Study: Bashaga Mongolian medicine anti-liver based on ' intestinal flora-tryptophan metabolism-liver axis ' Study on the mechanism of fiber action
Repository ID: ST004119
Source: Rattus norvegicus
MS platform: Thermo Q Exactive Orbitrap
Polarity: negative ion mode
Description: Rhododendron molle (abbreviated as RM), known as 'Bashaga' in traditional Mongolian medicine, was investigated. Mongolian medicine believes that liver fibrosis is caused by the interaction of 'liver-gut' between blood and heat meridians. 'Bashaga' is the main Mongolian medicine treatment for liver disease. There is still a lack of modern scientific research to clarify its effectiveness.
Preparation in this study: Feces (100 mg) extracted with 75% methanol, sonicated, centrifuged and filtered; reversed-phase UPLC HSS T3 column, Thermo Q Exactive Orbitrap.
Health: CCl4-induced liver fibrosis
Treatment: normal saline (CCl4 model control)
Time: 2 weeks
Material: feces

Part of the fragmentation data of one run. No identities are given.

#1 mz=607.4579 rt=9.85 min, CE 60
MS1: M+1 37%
MZ intensity
51.2864 12
67.1603 13
82.7473 14
92.3414 100
121.1052 16
185.2065 16
214.8327 16

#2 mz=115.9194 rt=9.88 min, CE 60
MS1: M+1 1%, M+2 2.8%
MZ intensity
99.9244 100
100.9245 6
115.9194 15

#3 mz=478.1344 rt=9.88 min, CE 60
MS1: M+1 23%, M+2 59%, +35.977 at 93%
MZ intensity
62.0677 78
96.9586 99
242.8065 98
341.7129 100

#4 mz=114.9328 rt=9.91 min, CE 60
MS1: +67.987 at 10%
MZ intensity
97.9299 8
99.9244 100

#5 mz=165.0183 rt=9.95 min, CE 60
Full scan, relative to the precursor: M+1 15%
MZ intensity
51.3148 38
55.0851 35
58.7296 35
58.8285 40
61.9869 100
75.1828 46
89.9242 47

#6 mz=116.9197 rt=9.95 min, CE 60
MZ intensity
99.9244 100
100.9245 14

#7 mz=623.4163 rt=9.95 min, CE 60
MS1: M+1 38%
MZ intensity
59.0120 70
149.8970 83
163.0752 100
492.7219 92

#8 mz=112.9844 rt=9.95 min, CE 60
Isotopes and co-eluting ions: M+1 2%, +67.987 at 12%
MZ intensity
97.9299 100

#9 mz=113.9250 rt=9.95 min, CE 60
MZ intensity
97.9300 100
113.9250 20

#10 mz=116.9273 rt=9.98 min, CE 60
MZ intensity
99.9245 100
100.9246 15
116.9272 10

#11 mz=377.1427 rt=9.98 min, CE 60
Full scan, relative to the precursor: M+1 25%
MZ intensity
99.9242 100
115.9192 11
116.9274 72
150.0696 13
258.8572 11

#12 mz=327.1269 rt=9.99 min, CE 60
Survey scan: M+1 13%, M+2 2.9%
MZ intensity
88.0387 6
99.9244 100
115.9192 16
116.9273 94
117.9270 6

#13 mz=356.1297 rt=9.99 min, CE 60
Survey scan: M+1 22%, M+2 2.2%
MZ intensity
56.7369 5
61.9869 9
81.6171 6
92.3405 11
92.3453 6
99.9244 100
100.9242 7
122.6753 6
221.3130 6

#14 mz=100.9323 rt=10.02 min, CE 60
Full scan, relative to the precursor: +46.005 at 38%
MZ intensity
99.9245 100
100.9246 9
100.9323 7
100.9596 2

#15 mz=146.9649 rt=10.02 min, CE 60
MZ intensity
61.9869 100

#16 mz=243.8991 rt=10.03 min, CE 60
MZ intensity
61.9870 100
78.2058 4
87.2887 4
92.3415 5
99.9245 7

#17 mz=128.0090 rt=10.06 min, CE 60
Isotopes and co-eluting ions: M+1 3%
MZ intensity
77.1040 78
78.7901 67
92.3410 100
120.8163 85
125.0534 79

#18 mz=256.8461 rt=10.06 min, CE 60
MZ intensity
56.7260 5
70.6740 6
99.9243 100
100.9245 6
116.9272 72
121.7534 5
133.7130 5
134.5153 6
198.2748 5
201.5398 5

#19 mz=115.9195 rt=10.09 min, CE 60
MZ intensity
99.9244 100
100.9245 5
115.9194 14

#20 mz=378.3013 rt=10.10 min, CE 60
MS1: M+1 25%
MZ intensity
61.9867 80
69.0082 43
99.9243 71
115.9191 49
116.0703 100
151.0282 47
152.1489 50
196.8281 50
285.1078 51

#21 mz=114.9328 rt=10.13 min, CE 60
MZ intensity
97.9299 8
99.9244 100

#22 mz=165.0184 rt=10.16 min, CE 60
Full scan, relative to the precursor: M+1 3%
MZ intensity
61.9868 100
62.7136 20
89.9240 41
91.9197 32
155.3673 20

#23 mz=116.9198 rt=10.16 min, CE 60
MZ intensity
99.9244 100
100.9245 15

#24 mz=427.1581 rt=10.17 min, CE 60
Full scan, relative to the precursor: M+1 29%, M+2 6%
MZ intensity
99.9244 100
100.9245 5
100.9322 13
115.9194 34
116.9272 35

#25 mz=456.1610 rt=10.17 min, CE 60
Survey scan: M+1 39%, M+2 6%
MZ intensity
76.9243 6
82.0608 6
99.9244 100
150.0840 6
274.1410 7

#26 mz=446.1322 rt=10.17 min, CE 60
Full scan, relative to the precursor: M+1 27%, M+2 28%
MZ intensity
82.0129 14
99.9243 84
118.8985 100
219.8266 21
305.2193 15

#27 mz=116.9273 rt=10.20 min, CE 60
MZ intensity
99.9244 100
100.9245 14
116.9273 11

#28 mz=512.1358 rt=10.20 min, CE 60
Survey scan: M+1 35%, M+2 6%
MZ intensity
99.9243 100
101.9440 9
115.9195 17
116.9274 13
441.2630 14

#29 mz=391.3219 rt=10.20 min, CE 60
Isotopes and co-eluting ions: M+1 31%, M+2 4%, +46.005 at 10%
MZ intensity
81.0331 100
122.0358 58
173.8793 45
185.2112 48
315.0215 49
391.3241 71

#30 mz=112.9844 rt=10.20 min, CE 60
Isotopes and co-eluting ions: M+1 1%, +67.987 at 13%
MZ intensity
97.9299 100

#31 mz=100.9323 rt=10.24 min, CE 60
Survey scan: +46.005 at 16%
MZ intensity
99.9244 100
100.9245 9
100.9322 7
100.9594 2

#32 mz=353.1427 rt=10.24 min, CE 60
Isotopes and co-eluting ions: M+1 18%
MZ intensity
99.9244 100
115.9193 12
116.9272 95
117.9271 5

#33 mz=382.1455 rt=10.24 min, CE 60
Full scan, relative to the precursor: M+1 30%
MZ intensity
61.9866 14
74.0979 8
99.9245 100
102.8904 10
115.9195 11
178.0385 12
236.9339 10
264.8273 9
353.4359 10

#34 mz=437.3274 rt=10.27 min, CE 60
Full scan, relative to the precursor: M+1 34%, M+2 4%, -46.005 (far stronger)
MZ intensity
56.0504 12
61.9867 26
71.9042 13
99.9243 100
115.9188 20
116.9272 93
176.8857 16

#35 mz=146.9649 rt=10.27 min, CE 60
MZ intensity
61.9870 100

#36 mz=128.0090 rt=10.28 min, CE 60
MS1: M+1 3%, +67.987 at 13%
MZ intensity
53.2076 72
75.7486 84
84.2546 77
85.5406 100
111.0205 81
126.3398 85

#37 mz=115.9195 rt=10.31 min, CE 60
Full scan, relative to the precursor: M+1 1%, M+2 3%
MZ intensity
99.9244 100
100.9245 5
115.9194 15

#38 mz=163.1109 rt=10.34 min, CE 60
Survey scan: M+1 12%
MZ intensity
61.9869 100
61.9897 13
92.3435 16
118.6402 13
156.6436 13

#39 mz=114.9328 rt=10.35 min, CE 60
MZ intensity
97.9299 8
99.9244 100

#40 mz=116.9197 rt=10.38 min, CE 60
MZ intensity
99.9244 100
100.9246 13

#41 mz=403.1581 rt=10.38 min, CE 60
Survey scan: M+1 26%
MZ intensity
99.9244 100
100.9245 7
100.9321 5
115.9194 13
116.9272 42

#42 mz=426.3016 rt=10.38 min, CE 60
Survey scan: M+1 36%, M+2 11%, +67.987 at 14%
MZ intensity
99.9242 100
103.0849 90
116.9268 93
157.9669 90
175.0263 89

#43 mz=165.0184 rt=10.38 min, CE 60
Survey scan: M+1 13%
MZ intensity
58.7937 48
61.9868 100
92.3427 47

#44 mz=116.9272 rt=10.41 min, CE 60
MZ intensity
99.9244 100
100.9245 15
116.9272 12

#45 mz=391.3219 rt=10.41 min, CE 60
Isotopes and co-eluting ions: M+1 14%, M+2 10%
MZ intensity
55.0593 76
62.0952 100
63.0303 78
63.0413 79
144.9714 97

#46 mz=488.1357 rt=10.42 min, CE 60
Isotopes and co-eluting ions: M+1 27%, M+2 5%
MZ intensity
61.9868 6
99.9244 100
100.9248 5
115.9194 13
116.9273 41

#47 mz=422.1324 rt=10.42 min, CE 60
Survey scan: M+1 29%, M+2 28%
MZ intensity
99.9244 67
115.0503 4
116.9274 5
118.8985 100
119.8984 5

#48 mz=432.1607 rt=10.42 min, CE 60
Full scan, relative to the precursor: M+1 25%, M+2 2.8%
MZ intensity
65.6390 13
87.7609 14
92.3438 63
99.9243 100
108.1942 12
175.6049 18
346.1090 15

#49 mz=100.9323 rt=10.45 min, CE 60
MZ intensity
99.9244 100
100.9246 8
100.9322 7
100.9596 2

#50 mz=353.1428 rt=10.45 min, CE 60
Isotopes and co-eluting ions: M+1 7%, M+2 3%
MZ intensity
54.8264 9
62.3770 9
92.3439 15
98.4974 10
99.9244 100
114.9675 9
116.9273 96
130.2368 10
179.2956 10

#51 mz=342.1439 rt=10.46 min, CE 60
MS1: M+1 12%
MZ intensity
99.9244 100
100.9245 18
115.9193 15
116.9272 72
117.9270 16

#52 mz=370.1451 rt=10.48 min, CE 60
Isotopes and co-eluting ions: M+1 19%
MZ intensity
57.0507 4
61.9867 8
71.0451 5
99.9243 100

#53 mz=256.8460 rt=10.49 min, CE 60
MZ intensity
61.9867 6
99.9244 100
116.9273 71
128.0351 5
166.8005 6

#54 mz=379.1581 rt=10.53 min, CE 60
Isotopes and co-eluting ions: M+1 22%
MZ intensity
99.9244 100
100.9246 5
100.9315 5
115.9195 18
116.9272 96
117.9275 9

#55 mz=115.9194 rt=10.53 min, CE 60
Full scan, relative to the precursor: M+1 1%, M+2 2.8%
MZ intensity
99.9244 100
100.9245 5
115.9194 16

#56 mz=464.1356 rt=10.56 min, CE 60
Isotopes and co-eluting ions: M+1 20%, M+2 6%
MZ intensity
61.9868 10
99.9244 90
100.9322 5
115.9195 21
116.9273 100

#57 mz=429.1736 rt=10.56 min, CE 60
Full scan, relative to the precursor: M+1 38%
MZ intensity
99.9244 100
100.9248 6
100.9322 15
115.9195 31
116.9272 49

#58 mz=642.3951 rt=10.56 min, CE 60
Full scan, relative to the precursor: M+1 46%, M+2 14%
MZ intensity
99.9244 100
115.9194 10

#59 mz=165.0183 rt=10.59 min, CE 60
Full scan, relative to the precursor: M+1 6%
MZ intensity
56.6591 44
61.9869 60
82.1144 42
92.3400 100
92.3450 57
103.4810 48
115.5435 44
119.6776 47
136.9237 42

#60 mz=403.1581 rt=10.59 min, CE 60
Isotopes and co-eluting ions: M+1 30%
MZ intensity
53.9563 5
99.9245 100
115.9190 10
116.9276 49
197.0291 7
271.8000 6
383.0352 7

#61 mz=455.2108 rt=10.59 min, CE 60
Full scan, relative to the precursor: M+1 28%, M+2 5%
MZ intensity
71.0123 9
99.9244 100
100.9246 10
100.9321 15
115.9194 51
116.9272 34

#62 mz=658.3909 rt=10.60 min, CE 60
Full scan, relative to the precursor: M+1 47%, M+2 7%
MZ intensity
99.9245 96
100.9317 4
115.9193 17
116.9273 100

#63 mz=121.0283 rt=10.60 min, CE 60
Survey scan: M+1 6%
MZ intensity
51.7609 5
52.5452 6
53.7892 6
61.9869 100
71.6677 7
71.9348 6
73.6649 7
92.6508 7

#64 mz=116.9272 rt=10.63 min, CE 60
MZ intensity
99.9244 100
100.9245 14
116.9272 11

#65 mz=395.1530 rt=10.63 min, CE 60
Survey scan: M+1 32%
MZ intensity
85.0994 4
99.9245 96
100.9321 27
115.9194 100
116.9274 6

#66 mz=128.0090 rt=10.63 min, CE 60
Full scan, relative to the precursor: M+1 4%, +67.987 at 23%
MZ intensity
53.6002 39
57.7318 38
60.0884 38
64.5437 39
79.4885 41
92.3400 100
92.3452 58
93.9987 47
111.4170 45
119.2552 40

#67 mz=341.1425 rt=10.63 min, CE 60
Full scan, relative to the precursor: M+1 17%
MZ intensity
61.9868 9
90.9744 4
99.9245 92
100.9245 4
115.9192 8
116.9273 100
117.0327 4
117.9273 6
222.8344 5

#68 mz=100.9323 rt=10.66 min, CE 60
MZ intensity
99.9244 100
100.9245 9
100.9322 7
100.9594 1

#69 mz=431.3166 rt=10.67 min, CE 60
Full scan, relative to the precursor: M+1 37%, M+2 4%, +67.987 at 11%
MZ intensity
99.9247 16
107.0487 80
121.1471 11
135.0436 100
177.9013 15
259.1642 14

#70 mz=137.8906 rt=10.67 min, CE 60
MZ intensity
93.0331 23
99.9244 100
100.9245 39
101.9224 6
137.8907 15

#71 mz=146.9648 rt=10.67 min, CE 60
MZ intensity
61.9869 100

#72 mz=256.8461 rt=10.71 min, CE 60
MZ intensity
61.9869 8
99.9245 100
116.9274 89
167.1000 6
199.0618 6
211.0586 7

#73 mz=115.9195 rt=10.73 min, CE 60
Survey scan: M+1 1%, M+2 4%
MZ intensity
99.9244 100
100.9245 7
115.9193 9

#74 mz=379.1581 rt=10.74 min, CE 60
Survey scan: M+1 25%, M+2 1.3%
MZ intensity
99.9245 100
100.9248 5
115.9194 13
116.9273 83
117.9276 6

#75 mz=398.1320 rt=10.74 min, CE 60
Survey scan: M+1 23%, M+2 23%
MZ intensity
99.9244 100
118.8986 51
139.8740 6
142.8770 6
182.8791 6
205.9914 7

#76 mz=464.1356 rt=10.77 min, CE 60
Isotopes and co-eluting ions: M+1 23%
MZ intensity
99.9246 88
115.9193 17
116.9274 100
264.7498 8
299.2359 8
387.6501 10
431.2970 8
452.2765 9

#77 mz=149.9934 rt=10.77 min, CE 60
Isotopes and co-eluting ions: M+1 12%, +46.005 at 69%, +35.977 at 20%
MZ intensity
57.2539 9
63.9910 11
74.1282 10
74.3016 9
74.5653 10
116.6769 11
118.8986 100

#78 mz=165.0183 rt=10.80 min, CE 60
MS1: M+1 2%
MZ intensity
61.9870 46
67.4941 49
69.8407 48
84.5254 51
86.2031 59
89.9242 100
96.2224 47
111.7023 50
121.2534 48
152.3967 58

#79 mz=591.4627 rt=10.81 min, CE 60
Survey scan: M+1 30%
MZ intensity
61.9870 97
96.1044 85
101.0711 78
101.9017 96
141.9329 82
501.3466 99
523.7681 100

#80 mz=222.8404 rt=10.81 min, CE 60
MZ intensity
70.8085 6
99.9247 100
172.3776 7
210.6338 7

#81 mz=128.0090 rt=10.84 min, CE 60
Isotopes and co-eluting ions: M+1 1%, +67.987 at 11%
MZ intensity
56.7917 40
77.3761 44
98.6877 43
99.9244 100
108.7759 44
117.0253 53

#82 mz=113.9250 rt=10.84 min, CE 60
MZ intensity
97.9300 100
113.9250 18

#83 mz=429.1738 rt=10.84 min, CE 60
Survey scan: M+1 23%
MZ intensity
67.0767 6
83.8723 6
99.9244 100
100.9319 8
115.9194 31
116.9271 44
232.0347 6

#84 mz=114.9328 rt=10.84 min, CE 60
MZ intensity
97.9300 6
99.9245 100

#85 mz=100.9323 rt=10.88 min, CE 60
MZ intensity
99.9244 100
100.9246 8
100.9322 7
100.9595 2

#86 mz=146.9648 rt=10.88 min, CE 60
MZ intensity
61.9869 100

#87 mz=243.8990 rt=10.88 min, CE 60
MZ intensity
61.9869 100
99.9244 10

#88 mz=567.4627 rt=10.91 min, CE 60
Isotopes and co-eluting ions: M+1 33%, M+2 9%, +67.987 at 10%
MZ intensity
61.9869 100
297.2417 98
338.2551 96
465.9895 100

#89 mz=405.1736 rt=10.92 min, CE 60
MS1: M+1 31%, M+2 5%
MZ intensity
99.9244 100
115.9193 19
116.9272 69
117.9274 5

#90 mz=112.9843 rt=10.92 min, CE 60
MZ intensity
97.9299 100

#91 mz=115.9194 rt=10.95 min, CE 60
MZ intensity
99.9245 100
100.9246 6
115.9194 10

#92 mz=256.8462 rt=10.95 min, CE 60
MZ intensity
59.0180 6
61.9869 8
99.9246 100
100.9243 7
116.9272 60
232.7544 7

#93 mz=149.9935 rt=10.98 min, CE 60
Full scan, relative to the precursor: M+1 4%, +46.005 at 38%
MZ intensity
54.3572 24
63.9910 31
99.1278 21
118.8983 100

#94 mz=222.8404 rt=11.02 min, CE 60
MZ intensity
61.9871 6
65.8923 4
90.1167 5
93.0911 4
99.9243 100
100.9248 6
126.1047 4
170.9804 5

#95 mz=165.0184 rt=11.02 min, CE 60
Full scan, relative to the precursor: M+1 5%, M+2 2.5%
MZ intensity
50.1016 45
57.6852 51
61.9867 100
63.4322 60
72.3953 73
90.4550 59
92.3433 68
127.4435 63
134.7404 68

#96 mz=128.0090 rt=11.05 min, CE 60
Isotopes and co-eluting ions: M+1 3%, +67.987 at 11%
MZ intensity
64.3529 57
79.5503 57
84.5253 64
86.4928 59
97.8084 70
99.9243 100
110.5525 68
119.1120 67

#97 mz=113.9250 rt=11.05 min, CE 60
MZ intensity
97.9300 100
113.9250 19

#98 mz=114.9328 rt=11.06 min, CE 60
MZ intensity
97.9299 5
99.9244 100

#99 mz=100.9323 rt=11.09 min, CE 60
MZ intensity
99.9244 100
100.9245 8
100.9321 7
100.9595 2

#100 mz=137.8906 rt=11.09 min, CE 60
MZ intensity
93.0333 29
99.9243 100
100.9246 34
101.9225 17
137.8903 9

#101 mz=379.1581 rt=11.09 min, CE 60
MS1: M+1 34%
MZ intensity
99.9245 100
100.9321 7
115.9194 17
116.9271 94
340.7124 4

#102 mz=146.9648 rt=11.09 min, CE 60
MZ intensity
61.9869 100

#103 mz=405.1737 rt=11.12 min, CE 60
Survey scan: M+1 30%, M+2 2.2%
MZ intensity
61.9868 5
99.9243 100
100.9247 6
100.9322 6
115.9195 24
116.9271 70

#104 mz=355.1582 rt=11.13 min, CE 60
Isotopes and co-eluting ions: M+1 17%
MZ intensity
53.0135 5
61.9868 10
96.9783 6
99.9245 100
100.9322 7
115.9193 6
116.9272 95
191.0726 7
205.8631 6

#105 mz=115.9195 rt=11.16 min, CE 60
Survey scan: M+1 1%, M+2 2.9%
MZ intensity
99.9244 100
100.9245 8
115.9194 11

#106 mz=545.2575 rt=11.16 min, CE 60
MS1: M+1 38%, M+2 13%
MZ intensity
61.9869 20
99.9243 100
115.9193 27
116.1049 4
116.9272 22
122.0691 4
133.0467 5
204.2379 5
272.8002 5
326.0678 5

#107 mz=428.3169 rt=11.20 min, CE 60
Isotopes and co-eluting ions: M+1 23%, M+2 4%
MZ intensity
78.9563 100
82.1002 82
86.8737 93
136.1444 93

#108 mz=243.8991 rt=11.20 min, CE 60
MZ intensity
61.9869 100

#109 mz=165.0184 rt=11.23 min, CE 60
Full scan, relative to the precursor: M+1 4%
MZ intensity
65.0827 43
66.0082 100
78.8985 48
81.9659 43
119.8557 43
122.0857 42
137.9568 46
138.0593 46
139.9672 45
142.9522 48

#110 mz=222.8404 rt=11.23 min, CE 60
MZ intensity
61.9870 5
63.4446 4
65.7301 5
69.7514 5
73.5852 4
90.2256 4
99.9243 100
163.4387 6
177.2809 5
185.7492 6

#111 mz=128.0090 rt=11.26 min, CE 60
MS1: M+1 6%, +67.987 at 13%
MZ intensity
55.6483 23
70.7160 25
73.1280 24
99.9243 100
128.0092 24

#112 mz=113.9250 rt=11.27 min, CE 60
MZ intensity
97.9299 100
113.9249 22

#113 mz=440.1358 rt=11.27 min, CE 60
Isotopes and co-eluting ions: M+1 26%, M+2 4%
MZ intensity
61.9868 6
63.9527 4
98.9929 5
99.9245 88
100.9317 8
115.9194 18
116.9272 100
117.9271 5
136.1414 4
395.4797 4

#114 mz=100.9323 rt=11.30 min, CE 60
MZ intensity
83.9295 9
100.9322 100

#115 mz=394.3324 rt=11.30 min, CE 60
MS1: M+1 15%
MZ intensity
55.3842 66
61.9868 100
62.8766 65
77.2652 64
90.6928 64
92.7453 61
97.5391 57
134.3372 67
215.4044 74

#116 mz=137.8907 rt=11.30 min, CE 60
MZ intensity
93.0332 29
99.9244 100
100.9245 35
101.9227 11
137.8904 11

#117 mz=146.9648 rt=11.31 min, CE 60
MZ intensity
61.9869 100

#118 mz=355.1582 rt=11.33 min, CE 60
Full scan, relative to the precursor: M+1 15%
MZ intensity
61.9868 6
65.0611 4
99.9245 91
100.9243 6
100.9324 4
115.9194 10
116.9274 100
229.1812 4
